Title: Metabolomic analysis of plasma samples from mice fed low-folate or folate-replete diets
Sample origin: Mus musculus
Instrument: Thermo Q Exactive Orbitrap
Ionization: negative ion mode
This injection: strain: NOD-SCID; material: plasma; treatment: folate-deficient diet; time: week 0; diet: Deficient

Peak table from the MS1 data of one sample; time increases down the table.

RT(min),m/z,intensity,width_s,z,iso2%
13.58,181.060,4.3e4,24,-,-
13.62,153.113,2.1e5,23,-,-
13.64,269.073,4.3e4,27,-,-
13.66,143.108,2.7e5,25,-,-
13.68,96.009,6.4e4,74,-,-
13.70,261.008,2.0e5,17,1,-
13.81,188.940,5.0e4,18,-,-
13.81,204.914,4.5e4,17,-,-
13.85,228.932,4.1e4,17,-,-
13.87,125.900,4.4e4,10,-,-
13.89,134.973,4.5e4,19,-,-
13.97,143.108,2.8e5,69,-,-
13.97,125.900,4.7e4,17,-,-
13.99,341.193,1.5e5,14,1,-
14.01,362.149,5.6e4,33,-,-
14.01,329.013,4.5e4,12,-,-
14.01,315.046,4.0e4,29,-,-
14.03,138.094,2.6e5,6,-,-
14.03,173.095,5.2e4,19,-,-
14.07,235.079,2.0e5,35,-,-
14.07,391.181,1.5e5,22,1,-
14.07,293.064,1.5e5,29,-,-
14.07,173.112,7.0e4,16,-,-
14.09,384.193,1.5e5,25,-,-
14.09,565.295,1.2e5,14,1,-
14.09,385.174,6.8e4,13,-,-
14.09,717.426,5.2e4,11,-,-
14.09,413.163,4.7e4,24,-,-
14.11,521.328,3.8e5,13,1,4
14.11,138.094,3.6e5,10,-,-
14.13,156.078,4.0e5,19,1,-
14.13,347.217,2.8e5,14,1,-
14.13,695.444,8.2e4,12,1,-
14.13,357.225,7.1e4,14,-,-
14.13,271.082,6.1e4,23,-,-
14.13,705.452,5.2e4,10,-,-
14.15,174.102,1.6e5,22,-,-
14.15,531.336,1.2e5,13,-,-
14.15,445.194,4.3e4,14,-,-
14.17,379.207,2.5e5,18,1,-
14.17,211.061,8.7e4,29,-,-
14.17,182.110,7.1e4,20,-,-
14.17,253.077,6.8e4,33,-,-
14.17,575.302,4.8e4,14,-,-
14.17,123.947,4.4e4,16,-,-
14.17,543.311,4.1e4,14,-,-
14.19,178.060,4.8e5,29,-,-
14.19,138.094,3.7e5,13,-,-
14.19,229.062,8.1e4,28,-,-
14.19,213.085,8.0e4,26,-,-
14.19,369.188,4.7e4,19,-,-
14.21,205.095,1.2e5,25,-,-
14.21,196.090,6.1e4,26,-,-
14.21,279.069,5.4e4,33,-,-
14.25,187.071,4.5e4,30,-,-
14.33,301.051,9.3e4,41,-,-
14.37,78.959,6.0e4,16,-,-
14.47,591.203,4.1e4,21,3,-
14.51,887.313,1.5e5,17,2,-
14.63,114.936,9.9e4,7,-,-
14.65,246.992,6.7e4,16,-,-
14.67,125.900,4.7e4,21,-,-
14.79,78.959,5.8e4,10,-,-
14.82,145.099,1.3e5,61,-,-
14.84,114.936,9.3e4,5,-,-
14.84,125.900,5.3e4,21,-,-
14.94,196.977,5.1e4,12,-,-
15.10,116.929,2.6e5,174,-,-
15.10,78.959,6.0e4,22,-,-
15.14,276.932,8.6e4,182,-,-
15.20,134.961,4.6e4,162,-,-
15.30,280.904,6.9e4,189,-,-
15.30,114.933,6.8e4,10,-,-
15.42,123.902,1.9e5,59,-,-
15.55,809.261,1.5e5,19,2,-
15.55,358.881,7.5e4,148,-,-
15.57,258.921,1.9e5,187,-,-
15.57,539.168,4.6e4,16,3,-
15.59,123.902,2.3e5,10,-,-
15.59,810.263,6.6e4,21,-,-
15.75,123.902,2.4e5,10,-,-
15.75,78.959,5.2e4,35,-,-
15.79,194.906,3.2e5,162,-,-
15.79,260.874,2.3e5,17,-,-
15.79,254.982,8.2e4,15,-,-
15.79,370.870,5.0e4,55,1,-
15.79,337.899,4.2e4,67,-,-
15.79,484.880,4.0e4,33,1,-
15.81,282.856,9.5e4,17,-,-
15.81,114.936,8.3e4,13,-,-
15.81,78.959,5.5e4,5,-,-
15.83,123.902,2.6e5,5,-,-
15.83,406.903,1.9e5,114,1,12
15.83,158.926,9.1e4,19,-,-
15.83,340.841,4.7e4,16,-,-
15.83,335.903,4.0e4,134,-,-
15.85,318.859,1.5e5,17,-,-
15.85,336.899,1.5e5,136,-,-
15.89,208.935,5.9e4,112,-,-
15.97,74.994,5.0e4,208,-,-
